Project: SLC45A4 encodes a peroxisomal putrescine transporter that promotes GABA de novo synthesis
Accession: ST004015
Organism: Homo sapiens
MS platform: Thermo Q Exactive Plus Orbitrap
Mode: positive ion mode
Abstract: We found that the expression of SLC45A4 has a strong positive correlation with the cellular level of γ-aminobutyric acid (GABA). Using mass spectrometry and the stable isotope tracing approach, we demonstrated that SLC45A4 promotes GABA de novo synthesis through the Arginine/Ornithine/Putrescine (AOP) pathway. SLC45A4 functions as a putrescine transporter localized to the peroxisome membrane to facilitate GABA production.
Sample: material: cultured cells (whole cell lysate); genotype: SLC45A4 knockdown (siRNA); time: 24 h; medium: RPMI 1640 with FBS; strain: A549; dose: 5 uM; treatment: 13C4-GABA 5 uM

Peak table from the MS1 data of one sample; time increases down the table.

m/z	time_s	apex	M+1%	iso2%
390.081	536	1.1e5	-	-
311.098	536	4.0e4	-	-
681.120	536	3.4e4	-	-
218.033	536	2.5e5	-	-
189.019	536	4.3e4	-	-
274.048	536	4.5e4	-	-
91.441	536	4.1e4	-	-
361.047	536	3.1e4	-	-
155.643	538	4.0e4	-	-
97.992	538	3.5e4	-	-
386.277	538	1.6e5	-	-
385.272	538	6.4e4	-	-
406.201	538	6.1e4	-	-
444.004	538	5.7e4	-	-
390.227	538	2.0e5	-	-
195.624	538	1.8e5	-	-
368.019	538	1.8e5	-	-
407.207	538	1.7e5	-	-
478.323	538	1.2e5	27	-
183.061	538	7.1e4	-	-
449.337	538	5.7e4	-	-
101.116	538	3.9e4	-	-
157.974	538	3.7e4	-	-
273.167	539	3.6e4	-	-
234.613	539	3.2e4	-	-
367.066	539	3.3e4	-	-
107.120	540	4.9e4	-	-
242.052	540	1.0e5	-	-
374.036	540	1.3e5	-	-
526.008	540	5.8e4	-	-
450.022	541	1.5e5	-	-
183.032	541	3.4e4	-	-
232.012	541	3.2e4	-	-
257.099	543	3.3e4	-	-
88.040	544	3.8e4	-	-
178.008	545	5.3e4	-	-
532.026	545	3.7e4	-	-
253.994	546	4.6e4	-	-
204.226	546	3.6e4	-	-
143.995	547	7.6e4	-	-
180.109	548	3.5e4	-	-
183.024	548	6.1e4	-	-
117.114	549	3.2e4	-	-
206.027	550	1.2e5	-	-
173.078	550	4.2e4	-	-
185.021	551	2.0e5	-	-
237.978	551	3.2e4	-	-
129.139	551	1.1e5	-	-
322.989	551	6.5e4	-	-
154.005	552	5.7e4	-	-
177.007	552	6.4e4	-	-
204.016	552	5.1e4	-	-
245.042	552	3.1e4	-	-
182.026	553	7.1e4	-	-
239.018	553	4.4e4	-	-
158.996	553	1.2e5	-	-
260.044	553	8.9e4	-	-
496.956	553	7.1e4	-	-
297.007	553	4.8e4	-	-
339.970	553	3.2e4	-	-
227.069	553	3.1e4	-	-
299.970	554	7.7e4	-	-
255.980	554	7.3e4	-	-
116.986	554	3.7e4	-	-
280.953	554	3.5e4	-	-
219.017	554	3.5e4	-	-
281.029	555	4.6e4	-	-
224.979	555	3.1e4	-	-
141.005	555	1.5e5	-	-
201.026	555	1.5e5	-	-
379.993	555	9.8e4	-	-
502.973	555	7.5e4	-	-
198.989	555	1.3e5	-	-
364.016	555	4.3e4	-	-
480.979	555	3.6e4	-	-
279.920	555	3.5e4	-	-
170.165	556	1.1e5	-	-
240.999	556	3.7e4	-	-
263.984	557	6.9e4	-	-
340.996	557	5.0e4	-	-
296.957	558	3.5e4	-	-
420.970	558	2.0e5	-	-
404.993	558	6.4e4	-	-
378.960	559	4.6e4	-	-
320.896	559	3.3e4	-	-
247.004	561	1.8e5	-	-
229.118	561	3.0e4	-	-
344.984	562	2.2e5	10	-
219.097	563	3.6e4	-	-
278.955	564	6.3e4	-	-
114.066	565	3.6e4	-	-
186.995	566	1.2e5	-	-
91.441	566	3.4e4	-	-
426.987	566	1.1e5	-	-
245.113	569	8.8e4	-	-
281.933	570	8.8e4	-	-
357.919	570	3.3e4	-	-
218.974	572	8.6e4	-	-
240.906	572	6.1e4	-	-
259.951	572	1.4e5	-	-
260.001	572	7.1e4	-	-
246.923	572	5.9e4	-	-
164.920	572	2.3e5	-	-
322.909	572	1.0e5	-	-
273.253	572	3.9e4	-	-
183.965	572	3.2e4	-	-
129.102	574	2.2e5	-	-
436.342	575	9.7e4	-	-
360.906	575	3.1e4	-	-
284.870	576	1.3e5	-	-
262.888	576	1.5e5	-	-
274.959	576	6.4e4	-	-
231.097	576	3.2e4	-	-
279.914	577	3.9e4	-	-
136.078	577	6.5e4	-	-
306.852	577	5.9e4	-	-
348.070	579	5.2e4	-	-
306.263	580	3.2e4	-	-
674.033	580	5.5e4	-	-
668.017	580	4.4e4	-	-
646.035	581	5.1e4	-	-
138.055	581	4.6e4	-	-
630.070	582	2.5e5	20	-
652.052	582	1.4e5	20	-
625.114	582	1.3e5	22	-
186.076	582	4.1e4	-	-
204.086	582	1.6e5	-	-
422.035	582	4.6e4	-	-
186.112	584	4.4e4	-	-
262.165	584	3.9e4	-	-
176.084	585	3.6e4	-	-
351.535	586	5.9e4	-	-
350.217	586	4.5e4	-	-
702.062	586	4.5e4	-	-
110.072	586	3.7e4	-	-
332.561	586	6.5e4	-	-
164.056	586	4.1e4	-	-
168.154	587	1.2e5	21	-
195.624	587	6.2e4	-	-
431.384	587	1.1e5	-	-
784.065	587	8.6e4	-	-
478.323	587	6.1e4	-	-
389.215	587	4.6e4	-	-
464.307	587	3.2e4	-	-
708.079	588	1.3e5	26	-
252.180	588	3.2e4	-	-
175.119	588	8.3e4	-	-
239.665	588	4.4e4	-	-
253.081	588	3.0e4	-	-
335.073	590	8.9e4	-	-
124.059	590	8.2e4	-	-
189.073	590	3.9e4	-	-
191.066	590	4.9e4	-	-
123.085	593	3.1e4	-	-
98.060	593	3.1e4	-	-
327.079	594	2.7e5	14	-
349.061	594	1.0e5	-	-
371.043	594	4.5e4	-	-
325.043	594	4.5e4	-	-
447.029	594	4.4e4	-	-
350.155	595	1.2e5	-	-
111.056	595	5.0e4	-	-
320.896	595	3.9e4	-	-
157.049	595	3.1e4	-	-
229.198	597	3.1e4	-	-
184.889	597	4.5e4	-	-
112.051	598	4.3e4	-	-
615.154	598	3.3e4	-	-
234.025	598	1.2e5	-	-
208.169	598	3.3e4	-	-
216.014	599	6.9e4	-	-
437.345	599	3.2e4	-	-
584.088	600	2.3e5	18	-
405.009	600	8.6e4	-	-
237.996	600	7.7e4	-	-
589.044	600	1.3e5	18	-
422.035	600	9.7e4	-	-
136.078	600	4.6e4	-	-
184.133	600	3.2e4	-	-
633.007	600	3.1e4	-	-
611.026	602	7.0e4	-	-
279.920	602	4.3e4	-	-
162.907	603	7.8e4	-	-
489.114	603	3.6e4	-	-
299.970	603	3.1e4	-	-
232.169	604	3.2e4	-	-
204.086	604	4.1e4	-	-
168.123	606	2.8e5	-	-
136.078	610	3.1e4	-	-
144.927	612	9.7e4	-	-
203.091	612	3.0e4	-	-
251.979	612	3.1e4	-	-
285.188	613	3.1e4	-	-
368.945	614	3.2e4	-	-
107.967	614	7.1e4	-	-
168.946	615	1.3e5	-	-
234.917	615	6.0e4	-	-
156.948	615	3.5e4	-	-
136.078	615	3.4e4	-	-
238.937	615	3.2e4	-	-
224.979	616	3.3e4	-	-
189.970	616	3.2e4	-	-
378.960	617	3.8e4	-	-
210.956	617	3.3e4	-	-
338.341	618	5.7e4	-	-
265.955	618	7.0e4	-	-
168.102	618	4.7e4	-	-
226.987	618	4.6e4	-	-
502.973	618	4.5e4	-	-
250.949	618	3.8e4	-	-
302.973	619	1.6e5	-	-
404.993	620	3.5e4	-	-
296.956	620	3.2e4	-	-
255.980	621	3.2e4	-	-
244.932	621	3.4e4	-	-
286.942	623	6.8e4	-	-
337.104	623	3.6e4	-	-
147.080	624	3.3e4	-	-
306.093	625	3.6e4	-	-
170.057	626	8.2e4	-	-
450.018	628	4.7e4	-	-
297.907	630	3.5e4	-	-
428.036	631	1.2e5	-	-
284.879	631	3.1e4	-	-
404.922	632	3.2e4	-	-
262.897	633	7.2e4	-	-
284.959	633	3.8e4	-	-
249.071	635	4.8e4	-	-
203.150	638	5.2e4	-	-
156.042	642	1.2e5	-	-
382.865	649	9.4e4	-	-
373.911	649	6.4e4	-	-
474.826	649	4.9e4	-	-
360.883	649	6.2e4	-	-
177.957	649	5.9e4	-	-
256.889	650	5.2e4	-	-
316.911	650	3.7e4	-	-
297.916	651	2.0e5	-	-
380.857	651	4.7e4	-	-
452.844	652	4.5e4	-	-
376.848	653	8.7e4	-	-
240.925	653	1.8e5	-	-
445.383	653	3.3e4	-	-
279.005	654	1.0e5	-	-
260.010	655	3.4e4	-	-
316.961	655	9.0e4	-	-
338.892	656	1.3e5	-	-
275.934	656	1.2e5	-	-
354.866	657	1.0e5	-	-
158.922	657	7.0e4	-	-
278.880	658	4.9e4	-	-
395.894	658	4.8e4	-	-
420.278	659	8.9e4	-	-
398.830	659	4.0e4	-	-
496.808	659	4.0e4	-	-
319.898	659	3.1e4	-	-
117.114	660	3.9e4	-	-
237.978	661	1.5e5	-	-
300.891	661	8.5e4	-	-
180.109	661	4.6e4	-	-
402.210	661	3.2e4	-	-
243.983	663	5.5e4	-	-
340.883	664	4.3e4	-	-
236.944	665	4.7e4	-	-
746.097	667	3.3e4	-	-
405.009	669	8.9e4	-	-
603.023	670	1.5e5	18	-
625.005	670	6.9e4	-	-
367.134	670	1.9e5	-	-
422.035	670	8.1e4	-	-
388.022	670	5.2e4	-	-
423.031	670	5.0e4	-	-
366.040	671	1.9e5	14	-
464.018	671	1.7e5	13	-
401.050	671	7.3e4	-	-
458.001	671	5.6e4	-	-
479.981	671	6.5e4	-	-
360.032	671	5.7e4	-	-
486.000	671	5.1e4	-	-
583.977	671	4.0e4	-	-
304.066	672	7.8e4	-	-
665.127	672	4.2e4	-	-
501.963	672	3.7e4	-	-
577.959	672	3.4e4	-	-
399.144	672	2.2e5	-	-
449.337	672	5.7e4	-	-
400.148	674	3.7e4	-	-
496.808	677	3.2e4	-	-
218.934	678	1.1e5	-	-
149.128	680	5.7e4	-	-
335.181	682	4.6e4	-	-
293.195	683	3.2e4	-	-
401.206	687	1.0e5	-	-
183.974	688	4.3e4	-	-
151.168	688	4.1e4	-	-
286.248	688	3.3e4	-	-
179.155	690	1.2e5	-	-
360.874	690	7.5e4	-	-
197.193	690	4.3e4	-	-
529.985	691	1.9e5	-	-
373.175	692	4.0e4	-	-
181.164	693	6.7e4	-	-
551.967	693	6.2e4	-	-
337.898	693	4.1e4	-	-
567.931	695	3.2e4	-	-
193.122	701	7.7e4	-	-
313.088	707	1.1e5	-	-
137.065	707	3.5e4	-	-
192.123	709	1.9e5	-	-
335.070	710	1.2e5	-	-
357.052	711	4.8e4	-	-
373.100	711	4.7e4	-	-
347.995	711	4.6e4	-	-
242.126	711	3.4e4	-	-
326.013	712	1.1e5	-	-
202.143	714	3.6e4	-	-
304.032	715	1.0e5	-	-
288.058	715	4.9e4	-	-
291.097	715	4.4e4	-	-
376.195	715	3.1e4	-	-
411.056	715	3.0e4	-	-
228.037	715	8.3e4	-	-
310.040	715	4.1e4	-	-
128.174	715	8.4e4	-	-
237.093	716	8.3e4	-	-
168.154	716	6.1e4	-	-
319.096	716	3.9e4	-	-
186.077	716	3.8e4	-	-
119.118	717	8.3e4	-	-
297.114	717	5.5e4	-	-
262.050	718	3.2e4	-	-
185.076	718	2.8e5	-	-
176.122	718	1.9e5	-	-
364.044	718	4.8e4	-	-
282.041	718	4.0e4	-	-
402.000	719	3.1e4	-	-
176.116	720	4.3e4	-	-
127.143	723	1.9e5	-	-
112.087	724	6.7e4	-	-
129.113	724	4.7e4	-	-
121.105	725	3.1e4	-	-
197.100	726	3.8e4	-	-
127.098	726	9.4e4	-	-
130.097	729	2.3e5	-	-
502.002	732	1.1e5	-	-
506.957	734	4.4e4	-	-
484.975	738	3.9e4	-	-
183.098	743	3.1e4	-	-
161.117	749	3.7e4	-	-
121.102	751	6.4e4	-	-
138.128	751	1.5e5	-	-
121.124	751	1.5e5	-	-
140.138	751	7.9e4	-	-
133.097	752	9.4e4	-	-
76.103	757	5.5e4	-	-
91.114	758	5.4e4	-	-
239.665	762	3.5e4	-	-
173.078	763	3.9e4	-	-
613.158	765	7.3e4	-	-
177.145	765	3.1e4	-	-
147.113	765	1.3e5	-	-
138.136	766	7.7e4	-	-
199.127	766	4.1e4	-	-
110.142	766	7.2e4	-	-
275.112	766	3.1e4	-	-
483.991	767	6.1e4	-	-
107.142	767	3.3e4	-	-
398.904	768	4.2e4	-	-
136.121	768	3.3e4	-	-
92.131	770	1.2e5	-	-
158.996	771	6.2e4	-	-
189.159	777	4.0e4	-	-
167.169	778	3.0e4	-	-
84.081	778	3.2e4	-	-
203.223	778	1.3e5	-	-
338.967	778	1.1e5	-	-
297.991	778	5.0e4	-	-
523.997	778	4.1e4	-	-
260.044	779	4.3e4	-	-
147.168	779	1.1e5	-	-
420.970	780	9.6e4	-	-
502.973	780	3.7e4	-	-
177.007	780	3.8e4	-	-
187.191	781	8.1e4	-	-
379.993	781	3.4e4	-	-
246.181	782	3.5e4	-	-
480.909	782	3.1e4	-	-
278.955	784	6.2e4	-	-
376.923	784	4.9e4	-	-
382.940	786	7.1e4	-	-
300.937	786	2.5e5	-	-
322.919	787	1.2e5	-	-
240.916	787	5.0e4	-	-
281.942	787	4.0e4	-	-
85.042	787	3.1e4	-	-
91.441	788	3.1e4	-	-
404.922	788	6.3e4	-	-
112.095	792	3.0e4	-	-
257.932	792	6.0e4	-	-
85.042	796	3.1e4	-	-
